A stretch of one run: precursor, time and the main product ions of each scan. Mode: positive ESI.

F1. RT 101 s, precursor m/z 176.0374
141.0182 100
176.0374 94
95.0127 34
129.0190 26
97.0265 11
158.0251 9
96.0164 7
130.0274 7
142.0208 5
100.0179 5
130.0791 4
158.0438 4
85.0285 4
57.0322 4
55.0187 4
99.0294 3
100.0877 3
118.0919 2
113.0260 2
143.0210 2
147.0332 2

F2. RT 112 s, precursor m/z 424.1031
259.0385 100
136.0611 89
192.0324 87
214.0155 56
295.0618 30
260.0279 28
241.0271 23
277.0461 23
349.0673 21
130.0497 18
84.0452 17
156.0138 15
348.0695 15
278.0330 15
193.0370 15
126.0558 13
162.0209 13
174.0208 12
140.0176 12
232.0276 11
297.0569 10
231.0439 10
296.0580 10
216.0039 9
261.0361 7
194.0252 7
361.0658 7
181.0607 7

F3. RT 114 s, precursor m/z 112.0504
112.0505 100
112.0857 4
111.0910 3
112.1116 2
112.0232 1

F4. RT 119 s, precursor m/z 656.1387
137.0457 100
308.0915 46
179.0480 41
233.0612 14
309.0951 10
349.0553 9
162.0225 5
234.0589 5
348.0681 5
310.0892 4
76.0210 4
76.0376 3
180.0534 3
245.0594 3
138.0504 3
136.0607 2
97.0271 2

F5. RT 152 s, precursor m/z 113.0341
113.0344 100
70.0650 2

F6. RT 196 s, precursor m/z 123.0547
123.0552 100
84.9577 5
80.0480 4
81.0711 2

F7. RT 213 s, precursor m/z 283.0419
152.0374 100
132.0102 39
108.0103 11
70.0649 9
153.0397 8
134.0251 4
86.0065 3
129.1025 3
154.0345 3
114.0333 3
120.0795 2
180.0559 2
214.9753 2
109.0125 2

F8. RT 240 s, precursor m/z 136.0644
136.0621 100
119.0458 2
118.0652 2
91.0491 1
78.9934 1

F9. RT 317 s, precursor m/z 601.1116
472.0679 100
177.0308 65
601.1124 52
526.0787 46
454.0585 42
473.0695 34
294.0260 32
436.0544 24
231.0387 21
298.0551 19
474.0650 18
306.0769 15
296.0402 15
508.0656 14
583.0965 14
278.0318 14
309.0209 14
131.0439 13
92.0161 13
527.0869 12
235.0222 12
145.0591 12
70.0648 12
369.0413 11
455.0541 11
453.9783 10
424.0414 10
178.0320 10

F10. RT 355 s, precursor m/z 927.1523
464.0808 100
252.0741 68
465.0809 16
253.0728 6
466.0872 5
204.0854 3
188.0525 2

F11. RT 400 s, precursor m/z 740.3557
334.1974 100
204.0867 91
203.1036 62
186.0770 29
126.0545 23
144.0649 19
138.0543 16
335.1982 15
205.0927 12
168.0639 12
537.2803 10
316.1842 9
187.0786 9
206.0918 7
233.1507 7
175.1052 6
272.1601 5
647.2742 5
58.0632 4
60.0422 4
109.0306 4
96.0468 4
205.1142 4
666.6564 4
336.2025 4
570.7664 3
253.1114 3
99.0608 3

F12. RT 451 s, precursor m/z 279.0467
148.0431 100
132.0117 75
189.9985 44
158.0253 31
120.0796 27
159.0334 25
102.0370 21
174.0482 19
146.0273 12
149.0462 12
104.9959 10
191.0046 10
192.0134 10
131.0162 9
166.0829 9
70.0299 8
130.0312 8
88.0360 7
67.0528 6
112.0231 6
190.1028 6
86.0967 6
279.0446 5
145.8561 5
134.0108 5
133.0157 5
86.0053 4
143.9936 4

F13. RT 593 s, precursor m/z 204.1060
204.1064 100
187.0769 5
164.0364 3
165.0481 3
73.0082 1
115.0563 1
163.0362 1
104.0480 1
159.1099 1
79.0521 1
158.0945 1
58.9962 1
186.1131 1

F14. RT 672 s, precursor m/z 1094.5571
1094.5531 100
542.2296 15
275.1728 14
707.3040 12
129.1030 12
344.1621 11
104.0522 11
560.2368 10
245.0962 8
413.1879 7
535.3168 7
388.2600 6
708.3134 6
544.2202 4
820.3881 4
477.2332 4
982.2955 4
821.3843 4
217.0824 4
143.1232 4
204.0835 3
258.1515 3
1068.0657 3
561.2393 3
920.9984 3
543.2252 3
276.1750 3
390.2501 2

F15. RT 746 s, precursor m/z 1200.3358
1197.0692 100
1198.6610 94
1198.8145 92
1197.1316 84
1196.9061 76
1195.5515 73
1197.3290 70
1197.5309 68
1198.7004 65
1177.7765 64
1194.9540 63
1198.2681 63
1195.2524 63
1198.1162 62

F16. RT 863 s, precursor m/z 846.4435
119.0854 100
415.2120 43
135.0799 16
416.2148 12
281.1373 11
120.0883 9
136.0835 3
184.0714 3
282.1400 2

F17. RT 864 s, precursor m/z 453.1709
453.1666 100
113.0556 13
199.1454 12
89.0565 11
91.0518 10
83.0824 10
133.0957 9
187.1052 8
116.0501 8
168.0936 8
159.1143 6
97.1055 6
313.2731 5
203.1378 5
394.2879 4
311.2672 3
286.1394 3
217.1169 3

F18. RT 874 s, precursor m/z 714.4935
282.2791 100
283.2823 22
300.2888 12
184.0737 6
284.2850 5
301.2901 5
252.2676 3
83.0634 3
81.0652 3
119.0837 2
103.0718 2
177.1112 2

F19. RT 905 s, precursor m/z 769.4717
769.4693 100
184.0736 28
71.0839 2
629.4635 2
386.3251 2
161.9724 1
142.0276 1
164.0091 1
580.5239 1
412.2495 1
320.2283 1
754.5285 1
716.3953 1
86.0956 1
185.0760 1
383.2570 1
385.2790 1

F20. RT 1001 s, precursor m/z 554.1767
355.0706 100
223.0640 48
356.0709 34
73.0461 29
281.0517 28
266.9965 23
357.0686 20
371.0986 16
224.0637 14
207.0308 13
372.1015 10
267.9951 9
283.0506 8
297.0833 7
282.0526 6
225.0606 6
358.0714 5
74.0446 5
341.0159 4
373.0976 4
269.0020 3
340.3248 3
226.0670 3
299.0760 2
139.0773 2
209.0258 2
374.1001 2
104.1055 2

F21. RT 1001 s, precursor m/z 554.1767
355.0698 100
223.0636 72
356.0706 38
281.0521 32
357.0686 32
73.0468 30
266.9981 27
371.0991 24
224.0638 20
207.0317 11
282.0518 11
267.9962 10
297.0803 7
372.1042 7
373.0943 7
283.0504 6
358.0607 6
225.0619 5
74.0474 4
268.9979 3
284.0499 3
155.0069 3
221.0840 2
374.0928 2
159.0780 2
341.0232 2
135.0742 2
298.0896 2

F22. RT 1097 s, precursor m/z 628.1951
355.0700 100
223.0636 39
356.0710 27
371.0984 27
357.0683 26
73.0465 24
281.0505 23
341.0172 23
266.9980 20
224.0648 16
429.0872 11
282.0542 10
372.0997 10
358.0717 10
342.0185 8
207.0307 8
430.0880 7
373.1006 7
283.0501 7
149.0436 6
297.0808 6
267.9998 5
431.0765 5
147.0661 5
445.1132 4
298.0888 4
193.1918 4
299.0760 4

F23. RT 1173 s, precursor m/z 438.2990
266.2851 100
284.2968 40
364.2618 18
420.2906 14
155.0112 14
267.2938 13
438.3016 11
57.0707 10
89.0598 8
97.0987 7
285.3005 7
239.0731 7
69.0681 6
264.2573 6
83.0824 6
175.1462 6
245.1516 5
357.1434 5
98.0949 5
163.1467 4
364.9663 4
421.2940 4
279.2675 4
396.2386 3
127.0721 3
365.2453 3
108.0469 3
421.3088 3

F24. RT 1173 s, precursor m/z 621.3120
509.1833 100
621.3127 66
279.1165 64
57.0708 56
335.1747 53
184.0745 47
223.0515 45
510.1846 28
271.2065 24
453.1217 23
241.1948 18
565.2432 16
454.1348 15
213.1635 15
215.1434 15
245.2289 15
566.2577 14
297.1258 13
243.1651 12
173.0823 11
55.0522 11
155.0588 10
511.1938 10
145.0674 10
280.1201 9
361.2791 9
397.0619 9
203.1427 9

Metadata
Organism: Homo sapiens
Mass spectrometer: 6545 Q-TOF LC/MS
Material: lung cancer cell lysate
Strain: A549
Title: Metabolomics Workbench ST001610 - GNPS Control (DMSO 0.1%; v/v) and 10 uM DRB18 treated A549 lung cancer cells in vitro for 48 hours
